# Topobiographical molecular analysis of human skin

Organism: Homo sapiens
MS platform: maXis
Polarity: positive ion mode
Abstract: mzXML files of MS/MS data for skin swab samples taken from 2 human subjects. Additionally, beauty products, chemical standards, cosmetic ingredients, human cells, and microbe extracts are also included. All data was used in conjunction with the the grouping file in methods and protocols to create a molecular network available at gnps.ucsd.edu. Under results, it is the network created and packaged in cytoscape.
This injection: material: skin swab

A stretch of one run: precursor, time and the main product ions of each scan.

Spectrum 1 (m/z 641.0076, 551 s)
{115.113 [6] 173.152 [10] 301.212 [5] 337.100 [5] 629.449 [12] 637.498 [7] 637.966 [98] 638.466 [100] 638.967 [60] 639.473 [18]}

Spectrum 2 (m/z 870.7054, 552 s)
{115.110 [13] 117.092 [18] 173.153 [18] 231.195 [9] 365.138 [9] 485.344 [11] 867.655 [100] 868.158 [54] 868.658 [54] 869.169 [14]}

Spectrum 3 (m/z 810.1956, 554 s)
{117.088 [50] 173.151 [33] 231.196 [29] 233.177 [40] 283.262 [57] 365.135 [100] 366.141 [68] 808.518 [37] 808.620 [32] 808.671 [53]}

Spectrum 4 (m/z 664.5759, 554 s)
{173.156 [100] 253.153 [36] 270.251 [54] 321.119 [41] 380.297 [35] 656.504 [49] 661.441 [49] 661.995 [42] 662.454 [42] 662.567 [43]}

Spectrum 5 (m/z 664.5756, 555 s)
{233.175 [41] 269.245 [100] 283.265 [42] 305.264 [33] 495.258 [33] 656.000 [76] 661.840 [58] 662.452 [51] 662.525 [45] 662.586 [57]}

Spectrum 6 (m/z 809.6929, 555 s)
{115.110 [26] 117.093 [36] 173.155 [51] 174.154 [23] 226.955 [23] 231.192 [23] 233.173 [23] 234.179 [26] 283.262 [48] 365.135 [100]}

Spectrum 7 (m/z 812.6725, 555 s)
{115.113 [13] 283.266 [18] 289.237 [14] 365.135 [44] 366.141 [29] 809.615 [100] 809.690 [17] 810.118 [93] 810.623 [63] 811.115 [60]}

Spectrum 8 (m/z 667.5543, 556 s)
{117.091 [9] 173.152 [15] 233.173 [14] 298.738 [8] 655.993 [15] 656.497 [12] 664.509 [100] 665.012 [83] 665.510 [47] 666.008 [19]}

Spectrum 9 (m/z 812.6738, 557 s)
{115.112 [15] 117.091 [17] 173.154 [43] 233.174 [13] 283.262 [13] 365.137 [18] 809.613 [100] 810.115 [84] 810.618 [78] 811.119 [30]}

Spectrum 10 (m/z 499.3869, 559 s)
{113.058 [44] 115.074 [56] 141.114 [48] 143.071 [100] 151.141 [44] 164.083 [44] 175.013 [71] 244.233 [52] 424.367 [48] 497.398 [71]}

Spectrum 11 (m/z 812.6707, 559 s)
{117.091 [9] 173.154 [11] 233.172 [10] 365.137 [14] 499.339 [13] 500.340 [9] 809.612 [56] 810.111 [100] 810.613 [50] 811.119 [21]}

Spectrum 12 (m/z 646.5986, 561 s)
{173.154 [28] 231.193 [12] 233.178 [15] 267.225 [11] 281.244 [17] 337.104 [100] 365.138 [15] 643.496 [12] 644.427 [17] 644.578 [17]}

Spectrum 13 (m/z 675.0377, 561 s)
{255.229 [12] 283.263 [13] 337.103 [44] 365.135 [100] 366.140 [7] 395.361 [5] 670.981 [6] 671.470 [11] 671.975 [5] 673.494 [8]}

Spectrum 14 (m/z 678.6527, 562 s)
{173.152 [4] 227.197 [6] 255.230 [12] 283.262 [7] 337.105 [60] 338.103 [10] 365.137 [100] 366.138 [22] 367.140 [10] 675.595 [4]}

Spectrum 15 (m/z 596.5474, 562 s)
{93.068 [8] 126.100 [9] 195.100 [16] 269.245 [9] 277.181 [16] 295.190 [22] 411.362 [100] 412.369 [13] 593.508 [11] 594.513 [9]}

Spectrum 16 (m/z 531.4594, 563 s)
{105.002 [34] 107.085 [31] 123.010 [29] 269.252 [27] 273.191 [72] 291.200 [66] 345.207 [100] 346.212 [52] 363.224 [26] 529.409 [30]}

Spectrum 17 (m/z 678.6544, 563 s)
{115.108 [4] 255.232 [17] 283.263 [10] 337.106 [55] 338.109 [10] 365.136 [100] 366.139 [23] 676.509 [4] 676.557 [5] 676.605 [7]}

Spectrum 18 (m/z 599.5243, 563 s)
{120.088 [10] 123.116 [10] 141.112 [9] 267.230 [11] 295.190 [12] 325.267 [10] 365.133 [17] 411.361 [100] 412.371 [19] 597.462 [16]}

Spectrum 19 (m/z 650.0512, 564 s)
{141.115 [3] 151.146 [2] 173.150 [2] 337.058 [3] 337.105 [100] 338.107 [22] 339.104 [3] 365.133 [2] 647.527 [3] 648.496 [2]}

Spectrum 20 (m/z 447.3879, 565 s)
{99.117 [9] 121.026 [14] 122.035 [9] 135.061 [10] 143.065 [9] 149.024 [100] 167.036 [74] 365.139 [23] 405.394 [9] 433.195 [14]}

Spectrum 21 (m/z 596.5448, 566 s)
{167.104 [10] 179.108 [8] 183.102 [27] 255.233 [8] 295.190 [100] 296.192 [15] 299.258 [10] 325.277 [12] 581.558 [9] 593.494 [10]}

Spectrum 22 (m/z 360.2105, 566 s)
{105.034 [26] 106.035 [6] 163.076 [100] 164.079 [15] 165.129 [2] 249.196 [2]}

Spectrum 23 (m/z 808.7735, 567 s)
{115.112 [38] 117.091 [47] 173.153 [56] 174.157 [20] 175.129 [18] 231.195 [37] 233.173 [24] 283.262 [100] 801.609 [24] 806.670 [23]}

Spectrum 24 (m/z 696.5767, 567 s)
{173.152 [14] 255.231 [20] 337.097 [17] 353.082 [14] 381.117 [14] 685.020 [14] 685.524 [17] 693.532 [100] 694.029 [86] 694.533 [52]}

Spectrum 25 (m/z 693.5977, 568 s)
{115.115 [62] 116.113 [49] 117.089 [71] 173.155 [57] 174.156 [43] 255.231 [100] 381.109 [49] 685.013 [70] 685.513 [51] 686.023 [58]}

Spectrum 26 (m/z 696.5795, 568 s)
{117.089 [7] 173.155 [8] 233.172 [7] 327.757 [4] 685.006 [6] 685.515 [5] 693.530 [63] 694.030 [100] 694.528 [35] 695.034 [14]}

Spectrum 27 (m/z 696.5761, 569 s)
{115.110 [4] 117.091 [6] 173.153 [6] 685.021 [5] 685.520 [8] 686.013 [5] 693.531 [100] 694.031 [78] 694.533 [26] 695.029 [16]}

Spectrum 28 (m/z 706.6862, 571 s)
{115.113 [6] 231.205 [5] 255.229 [6] 283.262 [29] 284.266 [6] 365.135 [100] 366.138 [22] 367.141 [6] 699.020 [5] 704.988 [5]}

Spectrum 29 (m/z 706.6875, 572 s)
{173.149 [12] 227.202 [5] 255.230 [9] 283.264 [17] 284.266 [11] 365.135 [100] 366.138 [17] 367.132 [4] 704.606 [6] 704.991 [4]}

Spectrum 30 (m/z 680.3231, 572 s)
{117.089 [4] 173.152 [11] 231.198 [4] 283.265 [4] 337.106 [70] 338.107 [9] 365.134 [100] 366.140 [27] 367.146 [12] 678.493 [5]}

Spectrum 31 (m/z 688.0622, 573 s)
{115.112 [17] 173.154 [51] 231.195 [61] 233.175 [24] 243.176 [24] 269.716 [17] 327.757 [32] 685.017 [83] 685.512 [100] 686.015 [45]}

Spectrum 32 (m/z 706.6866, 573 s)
{115.114 [6] 173.153 [7] 227.201 [7] 233.175 [7] 255.226 [6] 283.263 [21] 284.266 [6] 310.285 [5] 365.137 [100] 366.138 [19]}

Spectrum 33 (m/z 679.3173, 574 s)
{173.152 [8] 284.268 [4] 337.103 [77] 338.105 [18] 347.282 [5] 365.135 [100] 366.140 [38] 367.142 [5] 675.519 [4] 676.593 [4]}

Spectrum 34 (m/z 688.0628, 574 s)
{115.110 [24] 173.153 [37] 231.197 [32] 255.229 [21] 298.737 [27] 356.777 [23] 685.016 [100] 685.518 [49] 686.025 [23] 686.527 [26]}

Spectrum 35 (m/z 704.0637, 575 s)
{173.155 [5] 281.249 [5] 283.265 [8] 309.282 [11] 365.135 [100] 366.140 [16] 699.993 [7] 700.488 [6] 701.536 [8] 702.521 [7]}

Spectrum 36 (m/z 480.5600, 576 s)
{141.112 [100] 221.141 [26] 228.223 [21] 239.148 [31] 243.937 [20] 256.259 [49] 283.175 [20] 337.104 [22] 338.099 [22] 465.394 [20]}

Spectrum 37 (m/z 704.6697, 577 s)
{163.078 [9] 253.219 [5] 281.246 [11] 309.277 [14] 365.136 [100] 366.138 [16] 367.145 [11] 367.248 [5] 700.861 [6] 702.624 [7]}

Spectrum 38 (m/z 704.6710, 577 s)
{91.052 [6] 115.111 [6] 159.138 [5] 163.074 [5] 281.245 [26] 283.261 [5] 365.136 [100] 366.140 [27] 702.509 [5] 702.560 [6]}

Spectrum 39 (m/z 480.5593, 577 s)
{112.089 [77] 116.984 [24] 133.088 [24] 141.113 [100] 192.076 [20] 239.139 [23] 256.263 [39] 337.111 [27] 447.417 [22] 465.375 [36]}

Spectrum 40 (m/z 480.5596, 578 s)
{127.153 [34] 134.104 [28] 141.112 [100] 227.889 [29] 239.148 [47] 257.267 [31] 283.175 [34] 309.276 [29] 431.776 [31] 465.369 [29]}

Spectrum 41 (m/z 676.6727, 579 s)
{195.122 [6] 281.245 [6] 307.264 [5] 309.277 [7] 337.104 [68] 338.107 [15] 365.135 [100] 366.142 [15] 367.143 [5] 674.595 [6]}

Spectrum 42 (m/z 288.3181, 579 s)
{111.111 [64] 133.086 [76] 135.110 [64] 139.152 [67] 241.271 [61] 248.872 [76] 286.272 [100]}

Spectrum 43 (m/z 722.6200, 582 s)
{115.110 [55] 173.153 [31] 231.196 [24] 283.264 [100] 307.260 [24] 381.106 [28] 678.959 [23] 714.531 [24] 720.211 [49] 720.641 [59]}

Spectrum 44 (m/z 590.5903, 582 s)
{199.167 [11] 227.200 [14] 241.221 [10] 255.230 [100] 256.236 [28] 257.239 [10] 283.263 [32] 284.262 [12] 573.523 [11] 574.505 [10]}

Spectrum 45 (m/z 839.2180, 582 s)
{115.111 [76] 116.115 [61] 117.091 [83] 173.154 [71] 175.134 [68] 231.197 [100] 269.242 [98] 309.275 [53] 836.588 [53] 836.707 [56]}

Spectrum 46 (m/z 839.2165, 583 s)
{117.089 [46] 146.114 [29] 173.153 [44] 175.135 [45] 227.202 [100] 231.195 [50] 269.246 [56] 309.275 [32] 836.142 [50] 837.631 [31]}

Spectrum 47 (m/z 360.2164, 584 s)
{105.033 [27] 106.033 [3] 163.076 [100] 164.079 [14] 165.082 [2] 277.175 [3]}

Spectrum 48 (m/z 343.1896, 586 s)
{81.949 [4] 99.046 [5] 105.034 [48] 106.041 [5] 107.965 [5] 127.107 [5] 163.075 [100] 164.078 [22] 311.227 [5] 341.267 [6]}

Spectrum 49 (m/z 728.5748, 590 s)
{115.113 [10] 117.091 [6] 173.153 [10] 231.195 [6] 243.174 [6] 725.030 [82] 725.532 [100] 726.034 [59] 726.534 [25] 727.031 [7]}

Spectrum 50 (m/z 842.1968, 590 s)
{117.090 [23] 173.154 [19] 233.175 [13] 369.258 [11] 838.636 [78] 839.133 [100] 839.637 [85] 840.140 [33] 840.649 [17] 842.195 [10]}

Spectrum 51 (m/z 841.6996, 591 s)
{115.114 [8] 117.093 [9] 173.154 [19] 231.195 [10] 503.358 [7] 838.635 [93] 838.910 [9] 839.132 [100] 839.635 [55] 840.134 [22]}

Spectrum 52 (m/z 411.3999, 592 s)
{107.963 [61] 121.067 [61] 128.063 [54] 132.985 [56] 141.115 [59] 158.972 [63] 195.119 [51] 211.144 [56] 227.028 [59] 275.278 [100]}

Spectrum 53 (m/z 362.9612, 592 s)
{105.032 [39] 108.990 [17] 158.968 [35] 163.075 [100] 164.079 [55] 226.954 [27] 227.958 [14] 243.101 [22] 244.103 [16] 355.872 [16]}

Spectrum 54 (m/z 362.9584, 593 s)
{105.034 [90] 141.002 [13] 158.964 [19] 163.076 [100] 164.078 [59] 226.954 [13] 244.106 [18] 308.201 [16]}

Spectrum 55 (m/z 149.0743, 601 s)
{105.044 [31] 108.066 [6] 108.955 [6] 110.016 [6] 112.967 [10] 118.013 [6] 122.976 [6] 128.966 [6] 130.021 [7] 149.074 [100]}
